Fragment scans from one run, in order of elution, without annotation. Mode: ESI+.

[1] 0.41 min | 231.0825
85.0266;29, 113.9632;7, 118.9218;6, 132.0961;8, 144.9534;8, 158.9908;8, 161.0102;7, 173.0782;16, 189.0061;7, 231.0818;100

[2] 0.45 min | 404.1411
97.0245;10, 124.9570;7, 136.0584;100, 136.9279;5, 154.0851;5, 246.0248;6, 268.1008;85, 269.1033;16, 290.0707;7, 345.0391;5

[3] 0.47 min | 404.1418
97.0263;13, 136.0599;95, 137.0616;7, 256.0507;6, 268.0597;6, 268.1022;100, 269.1063;12, 345.0347;7, 361.0544;10, 402.0462;5

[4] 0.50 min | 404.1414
136.0609;86, 137.0630;7, 268.1012;100, 269.1101;12, 361.0531;7

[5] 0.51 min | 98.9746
80.9576;5, 98.9751;100

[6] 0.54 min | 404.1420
136.0605;70, 137.0565;7, 208.0056;4, 268.1038;100, 269.1037;10, 343.0520;5

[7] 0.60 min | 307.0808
76.0369;17, 84.0405;55, 130.0472;100, 132.0997;18, 153.0419;18, 231.0471;20, 235.0244;26, 276.0680;18, 299.0724;20, 307.0798;81

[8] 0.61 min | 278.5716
84.0429;76, 116.9837;29, 130.0489;99, 149.0183;24, 150.0573;31, 158.9951;44, 177.0062;100, 195.0160;37, 232.0458;20, 251.0589;22

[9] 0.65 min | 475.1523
134.9615;8, 136.0592;100, 137.0622;12, 205.0660;7, 231.0825;38, 253.0228;8, 267.0581;37, 268.1024;87, 269.1045;13, 350.1225;9

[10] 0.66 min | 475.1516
123.0533;11, 136.0599;75, 142.0543;8, 231.0835;41, 236.0655;9, 250.9885;9, 267.0561;29, 268.1012;100, 269.1115;18, 369.0094;12

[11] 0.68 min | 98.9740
84.4118;3, 98.9737;100

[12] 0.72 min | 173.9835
98.9769;13, 99.0034;11, 111.9664;12, 111.9949;12, 128.9906;16, 132.9565;56, 149.9383;16, 150.9665;34, 155.9744;72, 173.9810;100

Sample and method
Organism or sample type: Mus musculus
MS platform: maXis
Study: CalTech murine model autism study
Accession: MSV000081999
